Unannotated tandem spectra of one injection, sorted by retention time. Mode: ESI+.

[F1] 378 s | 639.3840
strong (>30%): 639.3859
medium (5-30%): 266.2060 325.1093 368.8668 408.2504 508.8828 531.0780 566.4271 617.8060 622.3625 631.4183 633.4617
weak (<5%): 417.8523 537.8575

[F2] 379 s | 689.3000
strong (>30%): 689.3098
medium (5-30%): 99.0442
weak (<5%): 85.0643 118.0933 146.0694 177.1101 376.2300 411.1726 479.6570 523.3034 524.2346 671.3636 672.3770 673.3970

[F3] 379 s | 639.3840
strong (>30%): 639.3903
medium (5-30%): 592.0896
weak (<5%): 149.0628 306.1686 355.2239 419.2268 442.7403 460.8446 463.2672 484.3780 548.0583 553.3928 589.7842 629.9625

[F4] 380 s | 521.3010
strong (>30%): 121.1069 175.0913 179.1031 184.0815 198.1576 228.1584 256.1649 268.7117 275.0053 329.1346 407.9004 423.3165 477.3029 481.1548

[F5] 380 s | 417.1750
strong (>30%): 308.1135 340.2708
medium (5-30%): 100.1118 174.0621 179.0695 209.1794 214.0240 227.0367 258.1052 273.2193 316.2418 321.1284 375.2169 376.1357

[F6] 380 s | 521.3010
strong (>30%): 114.0549 114.0890 207.0656 209.1717 265.1039 273.0954 275.2175 276.7289 277.7317 322.2477 323.2423 447.3589 454.8870 492.3756

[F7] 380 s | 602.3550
strong (>30%): 99.0400 99.0473 203.0901 221.1257 400.2471 479.0422
medium (5-30%): 117.0508 117.0555 133.0806 177.1168 207.0620 218.1281 464.3574 555.0683

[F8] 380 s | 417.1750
strong (>30%): 308.1155
medium (5-30%): 114.0975 175.1465 212.0801 215.0708 217.1637 229.0355 264.0635 275.0984 286.1156 335.2043 368.1369 373.0242 381.1472

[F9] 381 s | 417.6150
strong (>30%): 149.0241 286.1065 299.1051 308.1120
medium (5-30%): 100.1095 130.0665 155.1167 233.0917 246.1104 255.2157 273.2138 286.0942 328.1259 386.1402

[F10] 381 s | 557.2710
strong (>30%): 149.0213 369.1911 437.8387
medium (5-30%): 208.0688 227.1686 229.1609 268.2145 351.1828 381.2956 404.8047 411.0396 437.1942 437.8584 539.2914

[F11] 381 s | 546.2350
strong (>30%): 193.0643 207.0654 207.1142 221.0952 250.1196 279.1315
medium (5-30%): 175.0604 192.0783 208.1123 210.0811 239.0985 239.1129 275.1717 280.1332

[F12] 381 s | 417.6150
strong (>30%): 229.0504 286.1041 290.1196 308.1147
medium (5-30%): 100.1144 146.0600 149.0291 207.0677 255.0917 273.2353 275.7108 295.6981 299.1110 371.1957

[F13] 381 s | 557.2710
strong (>30%): 149.0237 207.0630 369.1894 369.2066 390.9768 446.7234 557.2718
medium (5-30%): 207.0736 249.1162 265.1084 369.7017 377.1267 411.0388 481.3712

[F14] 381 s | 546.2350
strong (>30%): 193.0607 207.1125 239.1012 250.1189 279.1325
medium (5-30%): 175.0502 192.0805 207.0629 211.0974 221.0887 221.1024 442.2060 454.7037 546.2369

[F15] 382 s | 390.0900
strong (>30%): 149.0228 207.0651
medium (5-30%): 150.0297 297.0381
weak (<5%): 189.0533 208.0677 298.0451 355.0797

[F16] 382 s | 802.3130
strong (>30%): 802.3201
weak (<5%): 100.1134 207.0654 208.0690 209.0707 429.0043 430.9989 431.0188 509.2378 569.6642 587.2795 760.2164 776.5417 780.0654

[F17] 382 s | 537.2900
strong (>30%): 438.2481
medium (5-30%): 102.0657 114.0909 171.0747 293.1021 293.1684 303.2425 314.0587 350.2157 375.2763 392.2376 417.1684 439.2339 463.2244

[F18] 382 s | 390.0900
strong (>30%): 149.0232 207.0659
medium (5-30%): 297.0392 355.0840
weak (<5%): 121.0272 150.0304 208.0679 298.0465

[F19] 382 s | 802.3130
strong (>30%): 802.3228
medium (5-30%): 149.0214 207.0623 207.0735 216.0741 429.0128 617.2209 785.0860 788.1751 794.5024 800.5611
weak (<5%): 221.1504 464.2945 784.1355

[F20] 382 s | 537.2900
strong (>30%): 207.0670 208.0760 227.1779 332.1439 352.7994 354.2135 395.2021 438.2447 438.2637 465.2565 493.1698 519.3070 520.2140 529.3666

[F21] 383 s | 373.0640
strong (>30%): 149.0253
medium (5-30%): 114.0887 127.0652 166.0878 185.0634 204.9802 297.0438 315.1687 315.2572 328.1854 332.1966 333.1725 345.2160 355.1686

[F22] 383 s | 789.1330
strong (>30%): 417.0567
medium (5-30%): 418.0596 751.1306
weak (<5%): 207.0671 480.2383 579.3792 673.4085 752.1276 769.1542

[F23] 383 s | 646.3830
strong (>30%): 99.0489 629.3754
medium (5-30%): 99.0393 117.0552 302.1184 396.7466 408.2278 440.1821 501.9484 569.5024 584.3248 608.7805 629.4113 637.4744

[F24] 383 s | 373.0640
strong (>30%): 149.0223 207.0658 240.1240
medium (5-30%): 150.0328 159.1074 170.1511 204.9792 212.1254 232.2122 251.1561 260.1679 290.2666 315.1680 356.1862

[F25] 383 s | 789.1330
strong (>30%): 417.0577
medium (5-30%): 418.0581 418.0744 789.1430
weak (<5%): 207.0715 309.1608 453.1231 476.3124 488.2208 620.4453 620.6500 715.9968 731.4402 766.4963

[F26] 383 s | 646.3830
strong (>30%): 99.0443 177.1152 177.1235 207.0633 315.1207 421.9823 435.2087 435.2618 502.2040 522.1702 576.9135 580.4034 610.3679 629.3823

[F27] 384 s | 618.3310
strong (>30%): 136.0616 246.1590 291.1448 336.2560 384.1944 406.7415 453.1885 454.3168 474.1260 476.6739 544.0250 550.8679 571.0992 572.3815

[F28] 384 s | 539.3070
strong (>30%): 114.0921 196.0538 207.0757 229.0560 311.1612 382.3217 411.0260 421.3537 440.2591 523.2392 531.7891
medium (5-30%): 394.2568 441.2710 518.2661

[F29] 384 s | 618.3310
strong (>30%): 114.1000 182.1225 271.1675 381.1231 424.1949 468.2915 469.1766 471.9622 497.8682 523.3977 573.1638 587.3089 601.2350 601.2846

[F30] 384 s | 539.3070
strong (>30%): 100.1175 229.0586 265.1118 283.2529 440.2693 521.2872
medium (5-30%): 236.1680 301.2296 311.1121 342.7581 367.2728 394.2376 440.2498 504.2858

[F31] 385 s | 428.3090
strong (>30%): 142.1227 314.2332
medium (5-30%): 114.0935 143.1268 155.1067 229.0360 242.2157 315.2449 323.2014 349.1986
weak (<5%): 184.1417 195.0278 224.2063 428.3114

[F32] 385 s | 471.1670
strong (>30%): 265.1070
medium (5-30%): 101.1206 114.0905 149.0192 166.0397 171.0683 207.0625 207.0709 283.0878 295.2168 326.2337 353.1169 395.1235 395.2910

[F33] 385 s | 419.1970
strong (>30%): 111.0459 114.0929 201.1162
medium (5-30%): 129.0549 149.0218 193.0994 201.1029 202.1119 207.0644 211.0635 255.1140 273.1756 338.2615 401.2118

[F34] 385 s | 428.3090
strong (>30%): 142.1231 314.2304
medium (5-30%): 114.0939 143.1269 314.2469 315.2342 349.1962 411.2869
weak (<5%): 97.0668 112.1109 152.0754 224.2135 242.2139 410.3235

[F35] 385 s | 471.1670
strong (>30%): 149.0233 207.0676 265.1100
medium (5-30%): 119.0874 130.0653 171.0672 215.0947 219.1075 280.1496 345.2231 426.2095 427.7088 449.1964 471.1681

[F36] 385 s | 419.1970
strong (>30%): 201.1126
medium (5-30%): 100.1109 100.1172 114.0952 129.0541 161.1407 165.0936 183.0643 202.1174 246.2079 273.0197 367.2676 401.2206 402.2028

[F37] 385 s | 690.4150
strong (>30%): 89.0624 133.0818 157.1227 394.2103 405.1650 479.2737 544.2333 564.1733 597.5563 597.8867 631.2369 673.3944 690.4177
medium (5-30%): 366.4513

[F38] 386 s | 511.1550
strong (>30%): 247.0692
medium (5-30%): 149.0256 203.0797 207.0659 247.0835 248.0747 265.1138 287.0907 287.1056 288.1023
weak (<5%): 114.0980 229.0422 287.0508 324.1631

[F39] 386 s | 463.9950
strong (>30%): 114.0894 191.1187 282.2410 284.9145 301.1255 363.1499 398.7332
medium (5-30%): 100.1090 112.1089 182.1314 201.1386 210.1597 276.7267 364.1425

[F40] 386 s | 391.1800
strong (>30%): 107.0864 112.1200 136.0794 182.0927 204.1230 233.1289 251.1623 273.1459 286.1230 291.2242 292.2007 326.2869 373.1983 374.2082

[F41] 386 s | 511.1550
strong (>30%): 247.0680 287.1007
medium (5-30%): 203.0825 207.0671 248.0696
weak (<5%): 114.0949 149.0239 203.0734 229.0570 265.1021 265.1170 279.2174 288.1071 288.1234

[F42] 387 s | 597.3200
strong (>30%): 112.1128 116.1150 121.0611 133.0828 283.2476 322.2625 358.2802 365.3201 498.2643 529.2863 535.9208 538.3284 580.3472 588.4372

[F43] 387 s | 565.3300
strong (>30%): 109.1042 259.1629 261.1428 277.2246 282.1026 303.1312 334.2141 423.2801 426.9889 438.3446 443.3395 444.2093 458.2103 492.2678

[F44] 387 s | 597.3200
strong (>30%): 597.3232
medium (5-30%): 236.1335 276.2123 284.1016 347.1282 388.2910 428.2067 447.7540 455.2470 473.2339 520.2620 539.3018 553.1414 578.1836

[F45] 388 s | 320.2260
strong (>30%): 193.1600 220.1715 238.1797
medium (5-30%): 94.0640 94.0705 154.1358 176.1434 192.1784 202.1565 206.0524 220.1619 238.1988 239.1925 302.2432

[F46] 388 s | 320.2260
strong (>30%): 193.1607 220.1736 238.1801
medium (5-30%): 135.1134 162.1298 176.1421 202.1669 220.1642 221.1640 228.1288 235.1584 238.1933 263.1630 302.2500

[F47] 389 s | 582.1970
strong (>30%): 507.1876 582.2051
medium (5-30%): 114.0957 213.2096 261.0875 290.0660 315.1284 315.1428 344.1249 440.6828 481.2151 508.1828 508.2006 545.9219

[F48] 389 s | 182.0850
strong (>30%): 141.0674 153.0736 155.0846 168.0953
medium (5-30%): 97.9693 100.9764 115.0506 115.0559 115.0639 127.0536 130.9491 142.0804 154.0736 167.0807

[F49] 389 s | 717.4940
strong (>30%): 431.7012 447.1761 541.4333 643.3470 696.8373 699.4282
medium (5-30%): 133.0896 147.0715 392.1163 430.2825 435.2503 437.2496 483.3634 713.6969

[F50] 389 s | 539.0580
strong (>30%): 114.0891 171.1075 196.1782 229.0492 313.1374 323.0567 324.0521 409.8265 413.3720 430.3254 460.3514 492.4189 521.0779 522.0673

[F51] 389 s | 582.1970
strong (>30%): 261.0841 507.1884 508.1947
medium (5-30%): 114.0889 196.1347 290.0685 290.0934 344.1261 378.1466 425.1316 453.3517 473.3764 564.2250 568.3876

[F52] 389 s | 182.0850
strong (>30%): 141.0716 142.0785 153.0695 155.0846 167.0847 167.0923
medium (5-30%): 100.9608 103.0578 105.0687 152.0623 155.0927 165.0740 168.0924 168.1001

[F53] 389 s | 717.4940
strong (>30%): 99.0418 99.0497 175.0779 177.1153 193.1696 265.1763 293.1215 391.2359 410.7062 435.0995 515.2613 572.8124 577.2444 651.9666

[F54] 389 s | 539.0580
strong (>30%): 114.0927 196.1712 199.0025 207.0645 207.0771 233.1088 302.0833 341.2505 355.0926 363.2237 474.3888 486.1192 493.0122 521.0720

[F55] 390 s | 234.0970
strong (>30%): 91.0539 112.0433 120.0427 129.0736 134.0348 156.0807
medium (5-30%): 91.0607 115.0501 115.0617 128.0670 141.0614 173.0291 173.0387 183.1222

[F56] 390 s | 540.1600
strong (>30%): 114.0894 134.1147 166.1376 210.1570 248.0457 250.0190 369.1380 421.0987 421.1183 491.9889 494.3000 498.7065 508.6995 540.1647

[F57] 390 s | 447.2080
strong (>30%): 149.0247 164.0854 169.0472 175.1100 258.1629 268.2212 275.0677 297.1930 355.0865 387.2261 388.1615 402.2479 407.0710 407.1957

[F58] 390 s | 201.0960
strong (>30%): 77.0423 91.0552 105.0379 129.0680 131.0947 141.0722 143.0892 157.1024
medium (5-30%): 103.0532 115.0522 117.0705 128.0582 129.0779 131.0850

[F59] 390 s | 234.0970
strong (>30%): 91.0576 112.0442 129.0707 156.0797
medium (5-30%): 91.0509 115.0570 119.0858 133.0335 134.0375 143.0823 143.0889 156.0899 157.0861 219.1053

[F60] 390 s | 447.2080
strong (>30%): 114.0916 164.1138 184.1199 207.0632 223.1360 248.0746 265.0703 281.0815 330.2070 330.2276 344.0705 347.1526 355.0805 447.2109

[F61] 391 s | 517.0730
strong (>30%): 283.0505 283.0623 471.0904 499.0886
medium (5-30%): 210.0951 284.0535 284.0683 394.0714 415.8257 472.0874 472.1074 500.0965
weak (<5%): 376.1824 393.3478

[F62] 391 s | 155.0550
strong (>30%): 115.0541 127.0590 128.0634 153.0718
medium (5-30%): 72.9382 115.0607 116.0591 127.0501 129.0658 129.0723 151.0666 152.0651 153.0784
weak (<5%): 89.0415

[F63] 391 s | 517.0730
strong (>30%): 283.0551 471.0899 499.0853
medium (5-30%): 174.1411 215.0229 259.1487 284.0554 409.8359 472.0960 500.0923
weak (<5%): 206.1284 265.1041 284.0698 348.1249

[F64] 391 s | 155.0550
strong (>30%): 115.0567 127.0538 127.0593 128.0632 153.0723
medium (5-30%): 72.9453 102.0445 126.0522 128.0554 129.0681 141.0699 152.0578 152.0646 153.0641

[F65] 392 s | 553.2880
strong (>30%): 454.2500 493.2921
medium (5-30%): 210.1519 237.1242 355.7357 383.0888 387.1870 394.2216 408.2324 440.2008 454.2281 455.2417 492.8723 493.2635

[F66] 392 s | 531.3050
strong (>30%): 237.1812 237.1920 326.2333 336.2517
medium (5-30%): 121.1021 265.1819 337.2538 382.2608 407.2930 421.3551 425.2984 425.3108 467.3516 471.3084

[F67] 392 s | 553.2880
strong (>30%): 305.1220 394.2245 421.2047 440.2537 440.2761 454.2424 493.2846
medium (5-30%): 207.0752 341.2043 408.2398 447.2725 454.2732 494.2899 502.2306

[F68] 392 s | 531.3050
strong (>30%): 237.1885 326.2316 336.2499 354.2750 382.2601 425.3040 467.3517
medium (5-30%): 114.0953 265.1850 308.2625 350.2628 350.2769 355.2633 471.3091

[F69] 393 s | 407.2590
strong (>30%): 95.0852 100.1125 119.0928 167.0179 186.1152 208.1108 219.1980 239.0650 281.0912 348.1494 349.1982 361.1793 367.1068 389.2282

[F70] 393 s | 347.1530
strong (>30%): 55.0571 85.0713 117.0675 121.1029 124.0774 164.0568 183.0421 247.0379 266.1746 275.1251 283.1841 304.2340 309.1524 330.2470

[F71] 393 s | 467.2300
strong (>30%): 114.0955 163.0890 196.1685 206.1821 207.0779 227.1771 241.1806 263.0923 268.2175 318.1835 326.2509 363.0556 369.1905 449.8072

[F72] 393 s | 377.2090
strong (>30%): 53.9129 82.0779 99.0638 107.9802 228.1891 231.1011 251.1273 260.1400 319.1195 330.2163 359.2263 359.2412 360.2223 377.2124

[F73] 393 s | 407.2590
strong (>30%): 147.1198 182.1578 195.0708 213.1334 265.1160 280.1546 306.1324 308.2981 349.2006 350.2144 367.1184 389.1754
medium (5-30%): 361.2084 389.2144

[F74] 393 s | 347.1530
strong (>30%): 111.0068 114.0945 117.0714 123.0843 177.0738 200.1449 204.1080 236.1657 238.0628 242.1546 265.2046 302.1852 329.1571 347.1512

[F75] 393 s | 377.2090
strong (>30%): 97.0672 114.0896 164.1517 171.1182 189.1479 196.1725 203.1144 213.0811 247.0163 249.0797 250.1692 251.1293 298.1595 317.2146

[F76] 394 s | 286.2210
strong (>30%): 204.1757
medium (5-30%): 205.1769
weak (<5%): 103.0232 119.0874 134.0995 160.1201 166.1682 268.1299

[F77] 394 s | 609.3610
strong (>30%): 196.1301 245.1299 347.1445 403.1007 434.2830 448.2549 453.1133 502.4212 529.2416 548.3821 561.3559 574.2753 575.2531 592.3418

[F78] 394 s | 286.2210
strong (>30%): 204.1763
medium (5-30%): 160.1128 185.1803 197.1015 205.1737 205.1815
weak (<5%): 79.0584 107.0909 143.0853 178.0730 185.0719 187.1142 245.1138 263.7432

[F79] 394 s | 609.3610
strong (>30%): 110.0624 249.1686 331.7549 410.3436 427.1001 451.2107 452.0581 452.1721 531.8171 548.2911 555.2729 565.2059 592.2957 604.7195

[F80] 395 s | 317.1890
strong (>30%): 114.0908 138.1301 146.0689 157.1107 188.1165 191.0293 211.0724 217.0983 217.1088 218.1246 248.2089 254.1593 289.2315 300.1885

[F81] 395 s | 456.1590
strong (>30%): 207.0663 265.1072
medium (5-30%): 149.0259 266.1129 277.0701
weak (<5%): 149.0185 189.0548 208.0702 266.1005 335.1200 422.1586 439.2058

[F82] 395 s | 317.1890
strong (>30%): 117.0687 121.1119 134.0705 135.1133 155.1340 184.1367 195.0905 217.1067 218.1082 235.1467 235.1960 236.1608 236.1745 246.0950

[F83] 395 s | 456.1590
strong (>30%): 207.0672 265.1073
medium (5-30%): 149.0241 247.0919 266.1113 277.0704
weak (<5%): 189.0531 208.0651 208.0767 215.0880 335.1167 421.1523

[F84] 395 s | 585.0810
strong (>30%): 143.1114 245.0862 252.1009 301.0748 330.2499 386.3145 389.2003 396.1885 407.2123 461.8554 469.1731 478.2282 545.2247 557.6323

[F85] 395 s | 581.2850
strong (>30%): 267.2183 388.2554 398.3150 406.2508 478.2821 515.8764 516.3973 521.2867 563.2960
medium (5-30%): 391.1838 415.1354 463.2518 475.1465 509.4218

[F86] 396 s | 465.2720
strong (>30%): 282.2386 282.2522
medium (5-30%): 145.1012 173.0994 183.1113 213.9868 222.1174 257.9534 277.1536 283.2389 283.2523 317.7773 344.0915 465.2667

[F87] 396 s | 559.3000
strong (>30%): 320.2485 320.2586 321.2623 338.2731 338.2850 453.2989 454.2994 499.3031
medium (5-30%): 234.1018 338.2579 366.2641 435.2813 481.2865 520.8858

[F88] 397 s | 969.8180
strong (>30%): 303.0520 385.1277 407.1082
medium (5-30%): 220.9779 386.1308 408.1107 409.1097 769.2451 785.2376 791.2420 792.2349
weak (<5%): 198.9929 408.1262 789.2317

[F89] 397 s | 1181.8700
strong (>30%): 791.2321 991.7815 992.2839 992.7766
medium (5-30%): 385.1315 407.1089 803.1851 804.2209 805.1862 980.2783 991.2689 993.2730 1175.3644 1177.3550

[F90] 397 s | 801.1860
strong (>30%): 637.0304 719.1127 801.1902
medium (5-30%): 416.3145 417.3192 554.9522 554.9737 638.0378 639.0399 720.0935 720.1177 721.1019 721.1232
weak (<5%): 424.1006

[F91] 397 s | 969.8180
strong (>30%): 385.1284 407.1097
medium (5-30%): 220.9679 303.0522 386.1342 408.1143 408.1274 409.1063 423.0871 791.2392
weak (<5%): 180.9928 319.0405 325.0376 769.2388

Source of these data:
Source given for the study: cover crops
Preparation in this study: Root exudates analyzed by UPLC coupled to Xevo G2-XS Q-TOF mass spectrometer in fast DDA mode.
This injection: material: root exudate
Study: CoverCrop RootExudates LCMS/MS DDA
Accession: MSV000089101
